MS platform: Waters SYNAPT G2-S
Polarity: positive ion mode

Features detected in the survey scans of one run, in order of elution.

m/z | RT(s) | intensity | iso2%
126.055 | 573 | 1.9e3 | -
223.144 | 573 | 1.6e3 | -
276.155 | 573 | 1.0e3 | -
236.149 | 573 | 8.0e2 | -
361.183 | 573 | 6.0e2 | -
142.086 | 573 | 4.9e2 | -
241.082 | 573 | 4.6e2 | -
227.099 | 573 | 4.3e2 | -
147.113 | 574 | 1.7e3 | -
576.756 | 574 | 1.1e3 | -
170.081 | 574 | 8.4e2 | -
313.139 | 574 | 7.7e2 | -
192.050 | 574 | 5.5e2 | -
130.050 | 574 | 4.5e2 | -
256.117 | 575 | 6.6e2 | -
283.128 | 575 | 5.6e2 | -
123.055 | 575 | 5.2e2 | -
156.029 | 575 | 4.6e2 | -
158.093 | 576 | 9.4e2 | -
520.983 | 577 | 1.3e3 | -
328.957 | 577 | 1.0e3 | -
393.982 | 577 | 8.1e2 | -
460.961 | 577 | 7.1e2 | -
140.003 | 577 | 4.3e2 | -
186.991 | 578 | 1.8e3 | -
382.986 | 578 | 1.3e3 | -
124.991 | 578 | 1.2e3 | -
542.952 | 578 | 1.2e3 | -
460.955 | 578 | 1.0e3 | -
734.980 | 578 | 9.5e2 | -
168.981 | 578 | 5.1e2 | -
736.012 | 579 | 2.0e3 | -
433.992 | 579 | 1.5e3 | -
540.990 | 579 | 1.4e3 | -
748.993 | 579 | 1.2e3 | -
551.976 | 579 | 1.2e3 | -
720.001 | 579 | 1.1e3 | -
303.019 | 579 | 1.0e3 | -
291.002 | 579 | 1.0e3 | -
448.971 | 579 | 8.6e2 | -
648.987 | 579 | 8.3e2 | -
689.487 | 579 | 8.1e2 | -
674.949 | 579 | 6.4e2 | -
552.975 | 579 | 5.9e2 | -
400.996 | 579 | 5.8e2 | -
756.952 | 579 | 5.6e2 | -
700.973 | 579 | 5.6e2 | -
491.021 | 579 | 5.4e2 | -
337.978 | 579 | 5.4e2 | -
426.974 | 579 | 5.1e2 | -
543.985 | 580 | 2.4e3 | -
427.003 | 580 | 2.1e3 | -
839.023 | 580 | 1.9e3 | -
746.998 | 580 | 1.8e3 | -
650.984 | 580 | 1.7e3 | -
283.029 | 580 | 1.7e3 | -
330.990 | 580 | 1.4e3 | -
846.007 | 580 | 1.3e3 | -
412.991 | 580 | 1.2e3 | -
647.989 | 580 | 1.1e3 | -
843.511 | 580 | 1.1e3 | -
361.007 | 580 | 9.8e2 | -
392.021 | 580 | 9.7e2 | -
438.984 | 580 | 9.7e2 | -
662.971 | 580 | 9.5e2 | -
646.991 | 580 | 9.3e2 | -
817.053 | 580 | 9.0e2 | -
630.012 | 580 | 8.7e2 | -
584.985 | 580 | 8.5e2 | -
837.523 | 580 | 7.6e2 | -
659.472 | 580 | 7.4e2 | -
757.983 | 580 | 7.3e2 | -
754.985 | 580 | 7.2e2 | -
445.478 | 580 | 7.0e2 | -
233.977 | 580 | 6.2e2 | -
317.035 | 580 | 6.2e2 | -
448.474 | 580 | 6.0e2 | -
760.979 | 580 | 5.6e2 | -
129.021 | 580 | 5.6e2 | -
318.998 | 580 | 5.2e2 | -
743.996 | 580 | 4.8e2 | -
730.524 | 581 | 9.3e2 | -
317.018 | 581 | 8.5e2 | -
629.014 | 581 | 8.3e2 | -
340.973 | 581 | 7.2e2 | -
447.974 | 581 | 6.5e2 | -
167.055 | 581 | 4.3e2 | -
327.019 | 582 | 2.1e3 | -
213.037 | 582 | 1.7e3 | -
505.007 | 582 | 1.1e3 | 22
689.988 | 582 | 8.2e2 | -
241.020 | 582 | 5.7e2 | -
196.052 | 582 | 5.0e2 | -
446.980 | 584 | 1.8e3 | -
221.030 | 584 | 7.7e2 | -
314.973 | 584 | 7.6e2 | -
478.488 | 584 | 7.5e2 | -
700.474 | 584 | 6.3e2 | -
807.972 | 584 | 4.7e2 | -
205.154 | 584 | 4.4e2 | -
